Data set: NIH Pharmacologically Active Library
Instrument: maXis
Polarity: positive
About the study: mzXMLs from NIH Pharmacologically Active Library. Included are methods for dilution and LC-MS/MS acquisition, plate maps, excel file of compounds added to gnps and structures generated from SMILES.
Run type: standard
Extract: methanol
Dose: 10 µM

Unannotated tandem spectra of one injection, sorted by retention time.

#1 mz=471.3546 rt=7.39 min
#mass/charge RelativeIntensity
95.0819 12
101.1155 12
105.0724 14
109.1031 13
111.1185 14
131.0703 14
147.1200 15
149.1379 15
162.0453 14
174.0344 19
212.0747 14
232.0467 13
250.0629 100
251.0681 11
260.0950 14
301.2209 13
306.1236 93
308.7986 11
346.0746 14
362.1854 100
363.1872 19
418.0291 11
418.1797 12
418.2401 21
429.3074 12
450.3946 12
469.3770 13
469.7630 12

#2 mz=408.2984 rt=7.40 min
#mass/charge RelativeIntensity
110.1033 37
121.1327 46
123.0659 49
123.8311 53
136.0733 38
151.0937 42
155.0385 50
161.1445 42
164.1007 58
175.0956 46
178.1231 65
192.1323 51
206.1519 80
211.1380 37
216.1856 37
242.1572 60
244.1964 52
248.1656 100
250.1716 99
251.1833 52
258.1822 45
264.1747 41
266.1712 42
268.1101 60
323.2265 42
361.1043 46
392.3035 41
398.1876 41

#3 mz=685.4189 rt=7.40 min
#mass/charge RelativeIntensity
107.9709 49
124.0837 47
151.9855 53
163.9230 52
173.0839 47
182.0962 64
260.1078 42
265.9667 51
301.1829 41
328.0862 41
349.6755 50
384.1465 46
385.1771 43
406.2548 47
411.3294 42
487.3880 49
496.3267 45
522.2646 47
538.7079 41
562.4030 53
574.4323 45
601.4960 48
606.9512 48
634.9172 43
637.4022 47
639.3282 45
656.9362 49
683.4363 100

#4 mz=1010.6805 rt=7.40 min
#mass/charge RelativeIntensity
108.1426 6
111.1164 7
115.0211 10
143.0172 7
225.2424 9
268.1916 7
272.9321 6
329.2012 7
340.3555 8
355.2844 8
355.7873 6
359.8837 7
369.1939 8
373.2320 8
443.2423 7
475.4616 7
496.2931 59
497.2909 14
498.2797 7
500.3388 9
536.2853 6
537.3912 100
538.3976 52
539.3941 8
540.3926 10
560.7097 6
575.0192 7
593.3372 7

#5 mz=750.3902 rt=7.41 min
#mass/charge RelativeIntensity
122.0941 6
220.2017 6
239.9569 8
254.0636 7
279.1956 7
331.1431 6
333.0524 6
363.2786 7
366.3808 7
409.0920 6
444.0933 8
457.6850 6
476.7471 6
487.1832 8
513.3242 7
526.3161 7
537.3893 8
585.3265 7
653.3105 7
693.3459 11
694.3435 21
695.3544 10
706.3998 7
708.8989 8
709.3749 100
710.3822 35
711.3772 53
712.3922 11

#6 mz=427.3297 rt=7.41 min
#mass/charge RelativeIntensity
109.1010 55
134.0954 71
152.1033 52
156.9776 48
158.9689 72
163.1544 49
169.9741 54
175.0192 72
175.1377 66
177.0208 58
186.0387 55
187.9902 86
190.1221 63
203.1829 45
205.2023 100
246.1817 48
271.1889 51
279.3353 55
282.1867 72
301.2624 63
308.0331 52
315.1229 69
340.1646 55
341.2410 55
387.2698 54
424.3166 68
424.4754 62
425.7640 71

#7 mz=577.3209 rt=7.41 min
#mass/charge RelativeIntensity
168.9379 31
169.0956 45
180.9431 36
185.1141 40
186.9505 31
187.8129 41
196.9501 39
222.9511 36
224.9468 33
240.9575 65
242.1107 35
242.9606 100
253.1443 42
349.1174 33
407.0094 45
409.1429 55
411.1466 60
422.0185 45
466.2537 32
484.2513 32
534.4938 35
538.4261 34
539.4149 32
539.4658 38
543.4024 31
556.3164 33
575.3582 42
575.4103 41

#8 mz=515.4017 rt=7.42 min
#mass/charge RelativeIntensity
61.0591 13
105.0009 28
106.0048 12
106.9969 11
109.0989 12
115.0203 58
121.0166 11
122.0985 12
133.0348 12
133.1061 12
135.9549 13
143.0153 100
145.0059 10
145.0246 12
161.0247 13
184.8920 11
224.9945 10
230.0139 13
231.0777 11
233.1245 12
257.2395 13
297.0486 13
347.2492 11
389.3680 12
425.1275 10
512.4316 11
513.2714 11
513.3622 19

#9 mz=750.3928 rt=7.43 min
#mass/charge RelativeIntensity
116.0802 8
180.8841 8
191.1829 10
240.0987 9
243.1399 7
253.0746 7
261.1521 7
326.1278 7
329.1397 7
333.0712 7
387.2030 8
388.2248 7
487.1809 10
503.2234 12
537.3915 8
578.3170 7
635.3584 7
653.3030 12
675.2538 11
693.3427 22
694.3483 15
695.3471 15
696.3408 8
709.3766 100
710.3820 46
710.8077 7
711.3793 50
712.3787 29

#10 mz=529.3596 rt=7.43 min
#mass/charge RelativeIntensity
109.1010 48
119.9200 53
123.1189 52
135.8946 49
143.0166 100
161.0308 57
161.1047 42
181.0983 41
184.1353 44
187.1443 45
194.8634 44
201.0804 44
231.1443 46
249.1824 46
270.0330 51
289.2855 43
294.1945 48
299.1965 42
305.3317 49
338.7856 46
413.9168 57
432.2858 54
441.3919 47
483.3318 44
495.4711 42
526.4027 47
527.3210 42
527.4161 42

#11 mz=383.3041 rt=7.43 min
#mass/charge RelativeIntensity
94.0637 54
106.0642 75
118.9542 50
135.1184 54
140.0513 75
147.0837 82
159.0140 88
167.0364 70
170.9824 100
171.1099 45
171.9832 75
172.0093 79
193.1972 59
199.0225 75
210.1240 52
224.1146 43
232.1561 84
239.0513 43
241.1701 52
250.1763 80
260.0532 84
308.8545 73
326.3795 55
327.7762 71
330.2275 59
356.3017 43
370.2999 70
371.3002 64

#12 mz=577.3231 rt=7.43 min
#mass/charge RelativeIntensity
72.0831 17
109.0968 18
170.9393 19
171.1047 20
186.9451 15
196.9417 21
196.9919 20
203.0836 18
222.9630 15
240.9560 100
242.9591 28
244.9371 20
257.1438 15
291.0893 17
323.7169 15
403.3194 20
408.9872 21
409.0839 15
409.1497 34
410.1554 39
474.4334 15
484.0672 17
532.4755 23
539.3454 20
574.3969 22
574.4437 27
575.4450 17
577.3310 21

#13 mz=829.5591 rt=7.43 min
#mass/charge RelativeIntensity
176.1268 23
203.0694 25
215.1421 23
226.9572 24
227.2092 29
243.1399 39
326.8327 23
332.1835 23
354.1297 25
438.2863 23
501.9204 25
537.3949 53
629.0178 26
687.4373 32
717.4263 25
718.4570 29
726.4836 40
727.5195 28
754.4752 26
755.5038 100
756.5034 57
757.5051 43
773.4955 26
774.5229 31
774.9312 24
811.5853 42
827.5339 40
829.5541 33

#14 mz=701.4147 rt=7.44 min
#mass/charge RelativeIntensity
111.1185 40
124.0460 39
188.0775 41
220.1780 44
226.9422 42
238.9066 38
260.2426 46
341.3255 39
368.2002 37
373.8204 46
383.2322 49
403.2075 37
458.2343 46
476.5731 57
481.2337 37
492.4984 44
497.2626 50
538.3870 50
546.2833 38
589.3013 100
610.4031 45
616.3677 37
645.3754 63
646.3694 97
647.4005 54
697.5508 37
698.4605 45
699.4510 45

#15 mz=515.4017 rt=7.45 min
#mass/charge RelativeIntensity
45.9968 13
104.9989 28
106.0028 13
107.0855 17
114.9764 14
115.0206 31
132.1779 14
135.0319 15
135.1198 14
143.0161 100
144.0161 15
146.0140 14
161.0169 27
163.1494 14
166.1272 13
168.0929 13
183.0995 14
193.0541 13
214.1275 13
226.7596 13
241.1931 15
289.2823 13
325.1835 20
470.4796 13
471.3737 14
473.3419 15
512.3419 14
513.3936 33

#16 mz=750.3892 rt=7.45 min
#mass/charge RelativeIntensity
122.9380 10
133.0902 10
186.8867 9
193.0452 9
224.0850 8
240.0526 9
251.0777 9
366.2324 8
387.1980 10
395.3174 9
424.2911 8
467.9574 8
487.1844 12
493.0820 9
606.2309 8
653.2958 20
655.3204 9
693.3413 15
693.3580 15
695.3625 10
696.3417 12
709.2686 9
709.3787 75
710.3818 50
710.6332 12
711.3849 100
712.3786 38
713.3653 11

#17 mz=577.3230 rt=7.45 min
#mass/charge RelativeIntensity
76.0205 24
109.0948 24
117.0925 31
143.0184 24
168.9343 39
175.9474 29
177.0501 27
188.9522 32
191.1033 32
207.9458 28
240.9588 74
241.9547 43
242.9229 25
242.9563 78
244.1467 25
254.2541 28
255.0672 31
307.0559 26
313.1722 25
323.8103 25
409.1497 100
410.1638 24
411.1564 38
459.3943 30
465.3433 30
519.3077 29
537.4009 36
575.3267 35

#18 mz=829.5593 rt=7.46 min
#mass/charge RelativeIntensity
112.8753 34
115.0703 33
163.1036 43
177.1189 38
184.8895 52
218.9719 43
243.1373 38
261.2745 34
315.1266 37
316.1308 38
375.2768 33
375.7744 37
389.3094 38
403.1599 36
441.3003 43
459.2919 36
527.2575 34
571.3455 43
647.4163 38
687.2704 34
687.4273 38
715.4538 34
716.4405 48
717.4720 40
755.5002 100
756.5060 66
763.4500 36
811.5768 36

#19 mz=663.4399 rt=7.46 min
#mass/charge RelativeIntensity
279.1758 17
301.1761 16
309.1067 16
310.2870 17
311.2993 21
327.0957 17
334.2402 17
378.9797 23
383.1297 33
384.1246 18
422.4564 20
439.1974 50
440.2157 28
441.2103 13
446.5339 15
495.2615 100
496.2574 24
537.4016 19
538.3987 14
551.3329 51
552.3318 36
553.3410 16
605.3785 14
607.4014 15
608.3793 24
611.3383 17
661.4009 22
661.4492 21

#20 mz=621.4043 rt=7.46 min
#mass/charge RelativeIntensity
144.9050 19
156.0762 38
164.1169 18
164.9415 19
170.9364 34
172.9610 18
186.9466 36
190.0152 21
208.0348 21
229.2721 21
240.9576 100
242.9540 92
256.0313 19
270.2066 20
286.9344 31
409.1481 29
410.1658 24
411.1404 28
574.3705 20
577.3333 47
578.3386 44
579.3295 75
580.3355 38
593.3186 18
597.3154 18
609.2977 24
618.3712 29
621.4056 38

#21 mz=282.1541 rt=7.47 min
#mass/charge RelativeIntensity
107.0470 20
117.0669 20
119.0819 23
120.0537 48
123.0881 18
127.0591 22
128.0594 20
131.0977 23
133.0701 19
154.0611 23
155.0654 24
163.1061 31
171.0918 21
180.0806 27
181.0744 18
183.0710 78
185.1141 24
186.1256 26
194.0919 20
197.0946 35
197.1206 23
198.0439 24
198.1044 24
200.9338 20
226.0971 100
238.1165 20
240.1420 25
243.0687 23

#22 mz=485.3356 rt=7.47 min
#mass/charge RelativeIntensity
152.0396 36
154.0834 51
174.1225 68
183.0671 63
215.1877 52
219.2076 46
231.2110 41
238.1168 44
245.1585 57
275.8005 41
306.1950 41
307.8271 38
317.2146 37
322.2433 43
329.1110 46
329.2555 44
348.2441 39
356.1291 52
383.2850 46
392.2564 44
397.3144 42
416.1513 63
425.4069 43
429.3405 75
468.4612 51
473.2899 39
482.2694 100
483.3759 53

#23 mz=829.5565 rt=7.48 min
#mass/charge RelativeIntensity
291.2151 18
300.1442 16
356.0690 16
375.3192 21
407.1983 18
473.3375 16
474.9584 18
480.9109 17
497.2629 16
537.3860 28
539.3844 20
543.8992 23
554.3534 20
571.4358 17
594.3953 17
687.4297 25
698.4662 17
716.4333 25
717.4312 19
740.4399 18
754.4816 21
755.4920 83
756.4964 100
757.4898 20
773.4529 18
773.5179 17
811.5688 19
812.5759 18

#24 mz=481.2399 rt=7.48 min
#mass/charge RelativeIntensity
109.0969 77
119.0823 74
123.1146 91
145.0943 70
148.0752 100
156.0314 75
162.9054 77
165.1281 92
172.1087 70
175.1272 74
192.8655 68
195.0637 100
233.1855 83
235.0523 89
248.9878 79
269.8860 68
275.1464 75
292.1737 83
302.2928 81
305.2102 85
310.1748 72
407.2103 91
419.2999 77
422.2518 89
443.3221 81
478.4436 96
479.2737 87
479.3962 74

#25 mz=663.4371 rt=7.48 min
#mass/charge RelativeIntensity
123.0991 47
192.1806 43
196.0880 47
210.9761 45
221.0384 43
253.0115 49
284.8075 42
307.1067 42
327.1785 39
358.1641 39
373.2283 42
383.1410 80
439.2047 94
440.2046 71
460.4528 40
495.2632 74
496.2671 100
512.8375 49
534.3329 40
551.3276 42
552.3260 51
552.4363 46
607.4100 65
610.4034 46
612.4459 40
635.0629 44
661.4456 78
661.5162 56

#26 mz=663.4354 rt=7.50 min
#mass/charge RelativeIntensity
153.0301 11
155.0359 12
199.9276 11
235.0979 11
237.9108 10
274.1862 11
345.1530 16
355.2692 11
356.7451 10
370.2615 12
380.8880 12
383.1406 26
402.9916 10
417.2397 11
439.1989 51
439.4077 11
440.2015 17
458.2299 11
495.2682 100
496.2596 26
496.8409 11
497.2697 11
537.3874 11
551.3264 53
552.3256 33
607.3960 16
623.2900 11
661.4405 30

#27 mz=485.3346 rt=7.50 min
#mass/charge RelativeIntensity
58.0426 26
118.9216 32
121.1086 29
133.1015 30
137.1317 29
149.1305 36
152.9538 33
176.1505 25
180.9323 33
183.0993 32
191.0865 34
201.1226 33
217.1846 28
219.0983 25
228.1852 32
246.1159 27
253.1062 27
265.0649 27
289.1432 26
303.1514 33
306.8115 36
308.8054 26
338.1227 33
377.1938 38
448.2805 26
482.4831 29
483.3706 44
485.3387 100

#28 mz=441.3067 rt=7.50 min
#mass/charge RelativeIntensity
105.0679 84
119.0822 69
149.1322 80
163.1415 80
188.1484 92
196.2355 89
201.1678 92
203.1913 70
225.1138 61
229.1393 89
233.1852 70
241.0340 62
243.1678 56
273.0964 62
293.1405 87
315.0909 57
324.6521 100
328.1689 74
341.0276 66
352.6778 70
355.1679 69
371.2234 74
383.2339 64
395.3051 66
399.1689 56
406.2987 100
439.2867 70
439.3159 56

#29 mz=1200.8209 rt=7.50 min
#mass/charge RelativeIntensity
117.0902 9
289.2278 9
299.0656 9
340.8181 9
341.7999 7
378.8010 9
445.2809 7
449.3979 7
467.2381 7
490.0145 10
496.2599 8
503.2723 8
505.6685 8
515.4094 7
523.5978 8
536.7090 8
537.3179 14
537.3918 100
538.3103 8
538.3944 27
539.3881 17
542.4327 8
567.3602 8
668.6804 7
685.4411 53
686.4227 27
687.4392 13
791.7933 10

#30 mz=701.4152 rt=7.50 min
#mass/charge RelativeIntensity
141.1676 23
156.0064 23
173.1388 28
209.0233 23
226.9541 35
228.1431 26
271.1494 23
291.1843 27
295.0895 26
317.1682 23
331.2119 23
441.2789 26
443.3342 28
537.3860 44
537.4425 28
538.4073 32
539.4007 23
551.2808 24
589.2913 24
589.3249 41
633.4482 24
645.3646 66
646.3696 61
662.4415 33
680.4459 23
691.4712 23
699.4127 37
699.4781 100

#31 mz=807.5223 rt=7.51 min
#mass/charge RelativeIntensity
177.9700 52
215.1245 48
226.9465 62
242.1818 52
256.1138 46
285.8494 49
291.1978 82
294.1466 49
316.0950 62
386.2557 44
420.3109 51
443.3551 62
467.3198 55
505.2926 52
516.4402 52
517.0238 52
537.3822 100
538.4011 56
583.3282 46
583.4352 45
589.2766 45
599.5446 49
639.3429 49
685.4393 46
707.3995 44
769.4277 55
780.5148 45
802.5775 51

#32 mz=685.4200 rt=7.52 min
#mass/charge RelativeIntensity
66.8875 37
108.0826 43
117.0893 43
150.9396 35
174.8481 35
177.1665 36
185.1330 39
214.9962 36
229.1485 45
250.1197 40
415.3233 36
416.3014 53
429.2992 41
471.3000 40
485.0620 34
497.2800 34
498.2664 48
506.7839 39
537.4048 48
538.4005 49
566.3608 43
620.4811 42
621.3838 39
629.3939 39
642.6289 47
654.7496 36
679.4396 48
683.4186 100

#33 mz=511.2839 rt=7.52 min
#mass/charge RelativeIntensity
107.0710 46
125.1324 44
137.1318 94
143.0088 40
157.1223 42
161.0182 40
163.1417 45
172.1086 45
190.0289 44
206.9023 43
228.1102 40
245.2239 40
259.8607 39
263.1179 52
275.0308 48
275.1177 100
276.1140 40
285.1538 52
288.7950 39
297.1310 40
329.2843 42
341.0315 41
351.1547 62
362.9861 39
425.1482 38
429.3074 43
469.4034 42
473.2941 42

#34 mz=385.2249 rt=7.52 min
#mass/charge RelativeIntensity
115.0382 56
117.0731 67
129.0727 65
145.0679 62
153.0647 67
173.1389 81
174.9718 84
175.0692 38
177.1188 60
184.1050 62
200.9986 78
212.1370 57
238.1229 73
246.1848 62
265.1429 63
266.0609 100
286.2536 56
294.1878 62
296.2328 60
298.1708 54
347.1678 49
355.2319 41
356.2793 54
382.3468 67
382.4086 48
383.2498 70
383.2849 46
383.3687 70

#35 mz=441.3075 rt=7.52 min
#mass/charge RelativeIntensity
105.0703 86
122.0611 73
139.1084 78
163.0832 76
174.0831 71
185.0951 86
189.0096 69
201.1566 82
204.1345 98
235.1239 71
240.0772 63
247.0412 71
258.1950 100
263.1986 61
265.2368 86
330.1155 76
365.2578 88
368.1812 71
379.1578 78
379.2663 73
397.2588 78
399.1772 90
399.2686 76
410.3249 63
416.2567 71
438.3990 71
439.4039 80
439.4873 65

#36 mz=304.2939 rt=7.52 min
#mass/charge RelativeIntensity
111.9509 16
120.0813 15
159.1747 11
163.0756 11
175.0877 11
194.8774 12
212.2363 29
213.2342 10
230.1530 43
231.1665 12
235.1255 12
237.2483 11
243.1587 14
245.1781 17
245.2956 11
246.1848 18
260.1913 16
269.8794 11
272.1995 19
273.1854 11
286.2172 53
286.3412 12
287.1737 12
287.2191 23
290.1122 12
295.7500 14
302.2466 100
304.2963 12

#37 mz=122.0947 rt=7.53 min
#mass/charge RelativeIntensity
92.0517 53
106.0649 100
107.0751 49
108.0785 43
108.1054 45
122.0935 58

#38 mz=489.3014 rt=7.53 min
#mass/charge RelativeIntensity
98.9259 28
105.0336 29
106.0724 30
158.9714 32
160.9778 28
192.1419 33
226.9513 28
231.0990 25
251.0413 55
251.0601 56
265.0637 65
265.1007 32
288.7307 25
303.1135 24
321.1259 100
322.1144 55
348.1772 24
360.1783 32
361.2519 25
363.1711 50
364.1859 24
367.2610 30
377.1897 92
378.1961 24
386.2677 26
401.9696 25
418.2082 25
486.4136 29

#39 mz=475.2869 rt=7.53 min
#mass/charge RelativeIntensity
109.0991 6
132.8583 7
133.1016 12
147.1200 8
153.0722 6
161.0233 6
165.0820 6
172.9949 7
175.0692 9
190.1578 6
213.2662 6
230.2012 6
235.0553 6
249.1719 7
251.0464 100
252.0460 16
286.2065 6
305.1892 8
307.1093 49
308.0750 6
308.1132 15
309.1275 6
363.1701 20
364.1719 16
423.2215 8
456.2129 7
473.2897 6
473.3593 7

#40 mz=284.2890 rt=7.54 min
#mass/charge RelativeIntensity
79.9700 49
88.0756 44
108.0288 46
109.1051 51
122.1447 51
127.9963 49
146.0885 52
149.0649 52
149.1232 52
158.1070 45
171.0988 45
172.1660 45
184.1143 83
184.9516 55
185.1221 60
186.0848 49
191.1004 51
197.1065 44
198.1321 61
210.1298 65
210.8806 44
211.1087 44
212.1008 55
212.1514 100
226.1236 59
227.1042 56
227.1522 55
256.8917 52

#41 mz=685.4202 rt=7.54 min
#mass/charge RelativeIntensity
147.0789 39
149.0674 38
161.1268 46
163.1086 36
179.1617 34
216.0919 35
230.0924 34
279.1137 55
305.1718 35
321.2292 34
328.1979 36
335.1847 43
344.0705 42
369.3545 34
390.2522 35
475.2228 38
485.3205 37
519.2696 51
520.2525 42
548.0752 36
563.3506 38
568.3707 38
629.3873 47
674.5713 36
681.3707 39
683.3235 38
683.4171 100
683.8199 39

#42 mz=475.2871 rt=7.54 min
#mass/charge RelativeIntensity
99.8864 5
106.1401 4
115.0382 5
133.1061 4
149.1291 4
152.0616 5
153.0643 4
158.0967 6
175.0176 7
180.8761 4
193.9199 5
201.2498 5
250.7496 4
251.0466 100
252.0487 14
253.0461 4
263.0500 12
307.1067 73
308.1118 15
355.2393 4
363.1695 38
363.4017 4
364.1772 10
375.1647 4
428.7590 5
472.3700 4
473.3536 7
473.3837 6

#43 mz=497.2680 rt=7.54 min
#mass/charge RelativeIntensity
150.0946 19
158.9592 17
159.0190 24
159.0743 23
161.1318 21
164.9260 21
173.0918 22
203.1744 18
212.0905 18
251.0554 17
289.7766 20
304.1920 17
309.1188 19
322.1896 21
350.2018 19
385.1522 20
400.1997 19
406.9129 17
408.8263 21
440.9112 20
441.2106 100
442.1450 19
442.2094 27
465.9915 29
495.2448 18
495.2772 26
495.3612 33
495.3947 24

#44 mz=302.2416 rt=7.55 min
#mass/charge RelativeIntensity
55.9212 11
88.0196 8
91.0545 11
92.0573 11
98.0489 10
105.0315 8
106.0765 10
133.1039 10
134.0954 9
135.0721 11
157.0998 9
174.0961 12
191.1526 9
209.7751 8
212.1485 9
212.2353 16
213.1411 13
213.2487 11
231.1575 11
232.1815 10
259.0559 12
259.2033 9
270.0952 9
286.2149 76
287.2212 27
288.2235 10
300.2199 9
302.2458 100

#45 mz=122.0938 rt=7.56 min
#mass/charge RelativeIntensity
93.0530 28
94.0656 34
106.0587 39
107.0718 100
108.0742 38
122.0957 83

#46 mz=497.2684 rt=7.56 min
#mass/charge RelativeIntensity
77.0513 26
109.0241 26
111.0808 25
114.0944 23
143.0864 34
174.9455 22
184.8866 23
185.1330 33
186.0902 21
209.9106 23
223.1176 21
235.0492 35
249.1416 31
289.1032 28
295.1889 28
305.1683 23
346.3227 21
365.1855 22
385.1660 36
386.1660 22
408.7740 30
427.7993 23
441.2124 100
442.2204 76
451.2778 25
451.4215 23
480.4597 33
495.2604 68

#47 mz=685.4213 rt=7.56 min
#mass/charge RelativeIntensity
121.0123 3
123.1145 3
135.1184 3
149.0552 3
228.1583 3
228.1913 3
231.1655 3
233.1610 3
293.1338 3
303.9283 3
389.2621 4
404.3555 3
421.0214 3
435.5235 3
440.3222 3
479.2778 3
515.4504 3
519.2564 5
535.4882 3
563.3663 5
567.3558 3
573.8075 4
594.1524 3
631.2363 3
639.5194 3
640.2646 5
683.4315 7
685.4313 100

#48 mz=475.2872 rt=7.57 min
#mass/charge RelativeIntensity
95.0896 4
97.0522 3
100.8635 3
133.1039 3
147.1152 7
157.1522 3
167.1059 3
185.0761 3
223.1860 3
230.7421 3
250.1763 3
250.9987 4
251.0453 100
252.0494 7
253.0565 4
263.0461 4
289.0992 5
290.1047 6
292.1838 3
307.1099 43
308.1116 15
345.1623 10
346.1680 3
363.1720 35
364.1761 8
401.2198 8
407.3788 3
473.3627 7

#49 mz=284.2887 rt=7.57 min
#mass/charge RelativeIntensity
92.0229 42
102.0909 100
121.1021 49
130.0650 51
130.1263 42
135.0976 43
150.0890 53
151.1401 45
153.0745 53
155.0869 61
171.1073 62
183.0886 45
184.1142 63
185.1198 81
186.1220 90
186.9873 42
198.0827 47
199.1264 47
202.1289 58
210.1263 48
211.1371 52
212.1412 48
214.1186 51
214.2031 47
242.0735 49
247.2415 49
252.0656 44
282.2203 45

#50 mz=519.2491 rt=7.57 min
#mass/charge RelativeIntensity
109.1051 6
114.0030 6
135.1809 5
143.0128 6
158.9639 5
175.0166 5
188.9931 6
200.1048 6
241.1980 5
258.9503 6
286.0886 5
289.0982 7
307.1040 7
326.9767 5
328.8762 5
348.7456 5
363.1700 7
385.3646 5
401.2128 6
403.2316 5
449.2885 5
475.2179 5
479.2674 100
480.2671 38
481.2740 5
497.2672 5
517.4279 5
517.6670 6

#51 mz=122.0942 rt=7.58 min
#mass/charge RelativeIntensity
53.9708 36
61.0156 35
105.0662 43
106.0629 40
107.0726 73
108.0702 44
122.0968 100
